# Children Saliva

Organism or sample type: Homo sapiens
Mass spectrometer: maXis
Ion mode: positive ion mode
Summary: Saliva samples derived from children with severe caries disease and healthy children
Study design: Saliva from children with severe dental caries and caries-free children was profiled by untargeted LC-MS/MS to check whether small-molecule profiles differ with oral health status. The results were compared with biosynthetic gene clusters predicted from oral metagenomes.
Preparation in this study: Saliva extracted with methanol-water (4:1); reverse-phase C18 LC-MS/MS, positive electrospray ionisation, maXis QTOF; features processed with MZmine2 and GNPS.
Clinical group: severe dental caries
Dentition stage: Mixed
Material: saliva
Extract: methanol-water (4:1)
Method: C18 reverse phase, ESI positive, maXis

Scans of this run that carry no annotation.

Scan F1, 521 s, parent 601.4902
601.4868; 100 / 179.0013; 28 / 194.9954; 15 / 197.0122; 14 / 164.9861; 12 / 210.9866; 10 / 124.0881; 9 / 281.1048; 8 / 182.1147; 5 / 229.0027; 5 / 267.0923; 5 / 180.9964; 5 / 213.0086; 4 / 198.9862; 4

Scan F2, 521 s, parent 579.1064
564.0731; 100 / 576.5554; 99 / 563.0692; 94 / 475.0013; 85 / 575.5544; 66 / 149.0441; 54 / 476.0046; 40 / 579.1013; 40 / 147.0641; 34 / 565.0646; 31 / 576.4354; 26 / 577.4403; 24 / 503.4628; 23 / 566.0690; 22

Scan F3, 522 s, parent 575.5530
575.5502; 100 / 503.4634; 19 / 123.1182; 18 / 573.5377; 16 / 474.9978; 14 / 563.0741; 12 / 251.0480; 10 / 502.4553; 9 / 359.0224; 8 / 281.0457; 7 / 363.1663; 7 / 500.4594; 7 / 474.4912; 6 / 459.2982; 5

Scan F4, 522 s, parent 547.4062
547.4082; 100 / 361.2081; 33 / 193.0465; 24 / 545.5146; 21 / 121.0639; 20 / 113.1300; 19 / 419.4529; 18 / 446.4349; 17 / 262.1038; 17 / 503.2029; 16 / 529.4072; 16 / 475.4515; 16 / 363.2176; 16 / 123.0791; 15

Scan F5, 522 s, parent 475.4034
475.3979; 100 / 137.0092; 43 / 239.1180; 27 / 297.0951; 18 / 473.2931; 17 / 473.3445; 17 / 163.1473; 15 / 223.1163; 15 / 205.1941; 14 / 97.1049; 14 / 155.0175; 14 / 183.2179; 13 / 307.1160; 13 / 473.4076; 13

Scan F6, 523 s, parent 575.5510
575.5522; 100 / 573.5405; 21 / 123.1182; 14 / 502.4603; 9 / 557.4584; 8 / 503.4583; 6 / 573.3976; 6 / 148.0896; 5 / 237.2207; 5 / 183.1629; 5 / 299.1720; 4 / 537.4521; 4 / 165.1638; 4 / 278.0025; 4

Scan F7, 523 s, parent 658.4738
173.1510; 100 / 301.2226; 38 / 243.1741; 31 / 347.2725; 25 / 81.0301; 25 / 272.1950; 23 / 115.1113; 22 / 117.0874; 22 / 214.1577; 20 / 329.2278; 19 / 175.1321; 19 / 159.1397; 18 / 207.0317; 17 / 371.2369; 17

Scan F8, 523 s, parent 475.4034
475.4014; 100 / 153.0030; 39 / 472.3787; 29 / 167.1032; 28 / 293.2841; 28 / 437.4037; 26 / 473.3937; 25 / 137.0201; 24 / 214.9884; 23 / 207.2086; 20 / 221.1674; 19 / 473.3510; 19 / 213.1030; 19 / 386.3448; 19

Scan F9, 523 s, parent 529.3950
529.3879; 100 / 105.0007; 80 / 289.1956; 21 / 484.4693; 20 / 272.1311; 20 / 325.3057; 19 / 345.2094; 19 / 527.4326; 18 / 87.0446; 18 / 195.0387; 17 / 263.2335; 16 / 413.3402; 16 / 457.3765; 16 / 170.2060; 16

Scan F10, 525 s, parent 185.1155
185.1165; 100 / 143.9614; 38 / 100.0879; 28 / 99.9774; 25 / 117.9843; 17 / 144.0307; 4

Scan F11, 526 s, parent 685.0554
685.0581; 100 / 534.9731; 32 / 518.9342; 28 / 519.9404; 21 / 596.9772; 16 / 623.3911; 16 / 535.9666; 15 / 598.9793; 15 / 341.0175; 12 / 683.4501; 12 / 645.3692; 11 / 384.9443; 9 / 624.3967; 9 / 193.0513; 8

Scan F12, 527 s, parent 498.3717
215.0840; 100 / 439.3344; 77 / 271.1454; 59 / 159.0200; 45 / 216.0867; 22 / 440.3423; 15 / 272.1475; 11 / 383.2702; 9 / 160.0236; 8 / 312.1733; 8 / 480.3714; 7 / 475.3947; 7 / 256.1061; 5 / 355.2890; 5

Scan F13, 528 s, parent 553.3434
497.2805; 100 / 257.2105; 46 / 537.4533; 35 / 498.2838; 34 / 550.6309; 18 / 114.0913; 13 / 441.2187; 13 / 551.3651; 11 / 551.6295; 9 / 282.2854; 9 / 123.1230; 8 / 499.2741; 8 / 355.2742; 7 / 245.2227; 6

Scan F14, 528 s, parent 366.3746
366.3694; 100 / 349.3443; 46 / 221.2249; 28 / 125.1381; 26 / 347.3214; 25 / 349.2319; 24 / 141.1232; 24 / 352.2843; 24 / 163.1467; 23 / 139.1507; 21 / 306.9632; 20 / 283.2920; 19 / 346.3515; 19 / 223.2471; 18

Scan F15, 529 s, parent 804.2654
804.2631; 100 / 371.0990; 20 / 341.0238; 13 / 503.1096; 13 / 299.0566; 12 / 504.1108; 11 / 355.0732; 9 / 281.0543; 9 / 445.1193; 9 / 359.0307; 7 / 742.1988; 7 / 147.0668; 7 / 467.0992; 6 / 505.1069; 6

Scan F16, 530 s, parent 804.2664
804.2587; 100 / 184.0721; 28 / 430.0912; 27 / 355.0800; 25 / 356.0732; 25 / 314.9791; 24 / 149.0734; 21 / 186.1323; 21 / 173.1194; 19 / 175.1304; 19 / 167.0524; 18 / 185.0786; 17 / 264.2657; 17 / 741.2210; 17

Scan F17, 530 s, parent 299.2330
256.2247; 100 / 257.2295; 42 / 88.0394; 16 / 113.0377; 13 / 213.1623; 13 / 149.1310; 11 / 297.2387; 11 / 256.3192; 10 / 161.1290; 10 / 265.0187; 9 / 297.1592; 9 / 256.1862; 8 / 282.0205; 7 / 83.0816; 6

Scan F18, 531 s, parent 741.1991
299.0625; 100 / 503.1075; 93 / 281.0506; 76 / 738.7783; 62 / 429.0829; 44 / 355.0670; 40 / 415.0356; 33 / 221.0858; 31 / 301.0605; 26 / 505.1034; 26 / 504.1029; 25 / 239.0936; 24 / 300.0557; 24 / 359.0237; 24

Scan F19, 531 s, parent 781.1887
781.1829; 100 / 693.9949; 15 / 371.0951; 13 / 373.1068; 11 / 179.0014; 11 / 447.1017; 9 / 281.0548; 8 / 287.0121; 8 / 356.0584; 8 / 429.1123; 8 / 299.0838; 8 / 357.0600; 8 / 283.1487; 8 / 314.9584; 7

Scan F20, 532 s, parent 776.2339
355.0670; 100 / 772.6771; 93 / 445.1227; 39 / 341.0118; 33 / 180.9995; 31 / 356.0744; 31 / 371.1075; 31 / 372.0963; 28 / 299.0656; 24 / 283.0466; 22 / 207.0330; 21 / 297.0801; 21 / 282.0582; 21 / 281.0495; 20

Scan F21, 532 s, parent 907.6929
601.4849; 100 / 433.2971; 85 / 602.4880; 43 / 307.2072; 23 / 603.4785; 21 / 178.9991; 19 / 745.5855; 18 / 746.5804; 17 / 434.3010; 14 / 267.0945; 11 / 194.9978; 10 / 890.6691; 10 / 905.5457; 10 / 164.9882; 9

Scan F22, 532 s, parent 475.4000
475.3973; 100 / 473.4029; 20 / 105.0663; 20 / 179.1762; 14 / 410.2917; 14 / 171.0555; 14 / 251.2046; 14 / 457.3988; 13 / 139.1375; 13 / 194.0238; 13 / 218.1604; 13 / 120.9943; 12 / 121.0138; 12 / 221.1028; 12

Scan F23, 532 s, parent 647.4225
647.4226; 100 / 479.2310; 12 / 535.2927; 11 / 423.1698; 10 / 367.1075; 8 / 291.0799; 7 / 645.3644; 6 / 592.3633; 5 / 212.9848; 5 / 624.8320; 5 / 424.1681; 5 / 290.2171; 5 / 480.2740; 4 / 313.2712; 4

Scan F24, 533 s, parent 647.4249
647.4217; 100 / 424.1660; 26 / 289.1100; 23 / 482.2604; 21 / 98.9860; 20 / 369.1376; 19 / 538.3151; 17 / 645.3816; 16 / 199.1420; 15 / 603.4730; 14 / 335.2226; 14 / 341.3055; 14 / 152.0689; 13 / 406.4000; 13

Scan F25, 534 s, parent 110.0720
110.0705; 100 / 109.0788; 45 / 109.0979; 16 / 110.0993; 13

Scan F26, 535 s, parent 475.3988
475.3999; 100 / 121.0148; 27 / 473.3495; 25 / 171.0181; 23 / 121.0974; 22 / 223.1313; 22 / 247.2478; 22 / 289.1821; 21 / 455.4322; 20 / 137.0076; 20 / 459.4197; 20 / 117.0888; 19 / 417.3801; 19 / 209.1080; 19

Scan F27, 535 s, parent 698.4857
239.0016; 100 / 645.3600; 95 / 696.4906; 75 / 678.4881; 54 / 371.2321; 53 / 677.4672; 50 / 217.1595; 49 / 347.1414; 47 / 589.3029; 46 / 290.2753; 45 / 659.4716; 45 / 695.9913; 42 / 680.5872; 41 / 696.7469; 41

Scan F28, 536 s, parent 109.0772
109.0754; 100 / 80.9371; 7

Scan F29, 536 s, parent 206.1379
206.1419; 100 / 119.0835; 19 / 135.1165; 18 / 188.1364; 16 / 163.0855; 16 / 109.0940; 13 / 89.0409; 10

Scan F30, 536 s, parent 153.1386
153.1380; 100 / 83.0862; 14

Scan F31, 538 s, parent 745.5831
745.5749; 100 / 679.4358; 74 / 239.0076; 51 / 309.0837; 39 / 325.0754; 38 / 624.3893; 34 / 509.3065; 31 / 409.1698; 30 / 680.4655; 24 / 703.4503; 24 / 296.0201; 24 / 701.4303; 24 / 213.1441; 23 / 143.1227; 23

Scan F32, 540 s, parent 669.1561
355.0705; 100 / 371.1005; 81 / 299.0616; 60 / 356.0703; 49 / 281.0511; 35 / 297.0849; 35 / 372.1001; 26 / 285.0070; 25 / 223.0636; 23 / 357.0695; 23 / 267.0016; 22 / 207.0355; 22 / 225.0390; 19 / 341.0163; 15

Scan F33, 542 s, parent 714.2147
429.0890; 100 / 173.1529; 51 / 714.2192; 42 / 372.1056; 40 / 115.1134; 39 / 265.0230; 39 / 355.0743; 38 / 445.1245; 37 / 175.1273; 32 / 231.1924; 31 / 519.1368; 27 / 711.4633; 27 / 359.0266; 27 / 272.2003; 24

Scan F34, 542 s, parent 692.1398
692.1365; 100 / 689.1866; 6 / 224.0621; 6 / 302.0574; 5 / 214.2226; 5 / 297.0844; 4 / 537.2735; 4 / 191.1785; 4 / 287.0089; 4 / 286.0164; 4 / 522.2279; 4 / 144.0795; 3 / 354.0511; 3 / 357.0794; 3

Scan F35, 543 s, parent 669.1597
355.0710; 100 / 371.1017; 51 / 281.0541; 41 / 356.0732; 41 / 299.0609; 38 / 357.0671; 22 / 266.9958; 21 / 429.0908; 20 / 373.0964; 18 / 223.0654; 16 / 359.0300; 15 / 225.0471; 14 / 285.0100; 13 / 372.1020; 13

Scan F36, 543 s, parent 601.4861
601.4843; 100 / 179.0028; 15 / 213.0053; 13 / 194.9998; 11 / 229.0013; 8 / 267.0912; 8 / 180.0031; 7 / 268.0850; 6 / 599.4809; 6 / 164.9842; 4 / 197.0039; 4 / 196.9811; 4 / 214.0122; 4 / 210.9900; 4

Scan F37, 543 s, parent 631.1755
629.4509; 100 / 372.1119; 96 / 629.5311; 86 / 629.6005; 80 / 373.0930; 71 / 447.1210; 70 / 545.3970; 56 / 113.1404; 54 / 165.1654; 54 / 159.0826; 49 / 610.5027; 46 / 471.3632; 41 / 282.2946; 40 / 629.1041; 38

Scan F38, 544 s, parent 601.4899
601.4825; 100 / 179.0018; 31 / 194.9948; 27 / 229.0013; 14 / 249.0777; 10 / 180.9892; 8 / 297.1038; 7 / 213.0079; 7 / 281.1113; 7 / 197.0125; 7 / 599.4171; 6 / 214.9895; 6 / 267.0911; 5 / 165.9881; 5

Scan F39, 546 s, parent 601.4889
601.4921; 100 / 179.0023; 20 / 164.9888; 17 / 194.9976; 14 / 180.9790; 13 / 213.0074; 13 / 210.9905; 13 / 197.0117; 12 / 267.0864; 10 / 301.0896; 9 / 297.1056; 9 / 281.1124; 8 / 249.0823; 8 / 229.0004; 7

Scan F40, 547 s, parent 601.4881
601.4884; 100 / 531.4135; 18 / 179.0016; 16 / 197.0156; 12 / 213.0078; 12 / 229.9998; 9 / 180.0031; 9 / 214.9877; 9 / 164.9846; 8 / 180.9800; 7 / 229.0008; 6 / 211.9853; 5 / 599.4171; 5 / 267.0771; 5

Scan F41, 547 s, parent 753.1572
753.1552; 100 / 713.9715; 18 / 363.1855; 15 / 749.4177; 14 / 750.7839; 13 / 173.1526; 12 / 295.0335; 12 / 373.0692; 12 / 279.2356; 11 / 222.1314; 11 / 312.9442; 10 / 503.3904; 10 / 551.3241; 10 / 716.5623; 10

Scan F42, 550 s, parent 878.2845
878.2806; 100 / 357.0636; 15 / 429.0873; 14 / 266.9980; 13 / 239.1013; 11 / 371.1090; 11 / 299.0567; 10 / 356.0703; 8 / 445.1079; 8 / 875.9448; 7 / 503.1030; 7 / 361.0305; 7 / 342.0151; 7 / 175.1285; 7

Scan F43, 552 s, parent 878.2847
878.2806; 100 / 356.0827; 73 / 359.0429; 67 / 875.9261; 64 / 429.0904; 62 / 355.0598; 50 / 876.6276; 41 / 357.0580; 39 / 420.1938; 32 / 637.0704; 31 / 389.1083; 30 / 690.6439; 29 / 550.0497; 27 / 557.3939; 27

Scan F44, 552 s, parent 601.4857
601.4843; 100 / 178.9999; 28 / 583.4252; 24 / 229.0019; 14 / 599.4257; 13 / 213.0098; 11 / 415.2432; 11 / 471.3059; 11 / 584.4338; 9 / 527.3559; 9 / 531.4084; 8 / 194.9983; 7 / 416.2489; 6 / 236.0254; 6

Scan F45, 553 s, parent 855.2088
855.2029; 100 / 356.0651; 31 / 265.1290; 22 / 359.0340; 22 / 679.4682; 18 / 373.0993; 17 / 301.0544; 17 / 551.3642; 17 / 371.3630; 16 / 852.6744; 15 / 271.0222; 14 / 320.9355; 14 / 413.2781; 14 / 357.0790; 13

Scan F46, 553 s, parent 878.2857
420.2012; 100 / 740.2499; 42 / 239.0949; 40 / 356.0659; 39 / 300.0620; 39 / 429.0838; 36 / 357.0675; 35 / 595.1639; 30 / 221.0858; 29 / 296.0983; 29 / 87.0442; 28 / 637.0918; 28 / 874.9182; 27 / 229.0046; 25

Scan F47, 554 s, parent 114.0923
114.0917; 100 / 86.0944; 6

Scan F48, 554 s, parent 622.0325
622.0301; 100 / 477.9904; 7 / 539.9957; 7 / 620.4380; 6 / 248.9172; 5 / 620.5101; 4 / 558.0605; 4 / 536.4042; 4 / 292.9247; 4 / 444.0154; 4 / 394.9679; 4 / 101.0680; 3 / 311.9341; 3 / 266.9282; 3

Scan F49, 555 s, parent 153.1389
153.1395; 100 / 125.0483; 16

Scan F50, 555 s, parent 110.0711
110.0709; 100 / 102.8544; 20

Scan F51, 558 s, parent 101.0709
101.0703; 100 / 100.1113; 23 / 100.0775; 14 / 101.0535; 13

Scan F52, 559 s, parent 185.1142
185.1155; 100 / 169.1622; 31 / 162.9928; 27 / 140.0710; 23 / 161.9689; 22 / 142.0834; 18

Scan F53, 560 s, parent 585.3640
585.3578; 100 / 345.1500; 50 / 313.1791; 38 / 314.1769; 9 / 583.4189; 7 / 312.1717; 6 / 346.1623; 5 / 527.3715; 5 / 109.1034; 5 / 215.0577; 5 / 99.0816; 4 / 514.4600; 4 / 347.1501; 4 / 527.3428; 4

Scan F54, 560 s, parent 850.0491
808.0073; 100 / 809.0103; 25 / 675.9812; 22 / 808.1904; 20 / 205.1307; 14 / 817.1547; 14 / 655.9727; 13 / 790.9636; 13 / 607.9695; 13 / 794.6842; 13 / 809.1736; 13 / 340.9242; 12 / 431.1758; 12 / 574.0344; 12

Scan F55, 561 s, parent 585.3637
585.3636; 100 / 345.1498; 21 / 313.1804; 13 / 346.1549; 10 / 582.4736; 7 / 347.1620; 5 / 296.1828; 5 / 126.1347; 4 / 583.4581; 4 / 312.1666; 3 / 315.2634; 3 / 162.0169; 3 / 141.1110; 3 / 348.1448; 3

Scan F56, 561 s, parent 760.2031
355.0657; 100 / 281.0503; 98 / 760.2047; 67 / 371.1024; 64 / 223.0626; 60 / 299.0590; 56 / 266.9981; 41 / 225.0515; 33 / 429.0854; 31 / 373.0994; 28 / 341.0198; 26 / 285.0082; 25 / 224.0603; 24 / 300.0577; 20

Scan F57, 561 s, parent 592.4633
310.3110; 100 / 327.3361; 50 / 311.3097; 45 / 309.3283; 36 / 592.4649; 23 / 120.9982; 18 / 328.3395; 17 / 111.1164; 13 / 300.3074; 11 / 506.1459; 11 / 406.2924; 10 / 589.3701; 10 / 310.3586; 9 / 481.2913; 9

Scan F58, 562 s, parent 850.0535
807.9992; 100 / 850.0609; 35 / 809.0054; 13 / 675.9879; 12 / 312.9954; 11 / 551.0790; 11 / 319.9327; 10 / 543.9731; 9 / 235.9798; 9 / 101.0697; 9 / 583.9696; 8 / 471.9807; 8 / 521.0232; 8 / 813.8558; 8

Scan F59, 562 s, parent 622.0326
622.0293; 100 / 351.9536; 11 / 312.0180; 8 / 415.9613; 7 / 540.0034; 7 / 229.1650; 7 / 269.9359; 7 / 393.9632; 6 / 536.3849; 6 / 540.0386; 6 / 241.2154; 6 / 207.9618; 5 / 333.9431; 5 / 294.9323; 5

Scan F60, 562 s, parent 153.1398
153.1405; 100 / 124.0784; 11
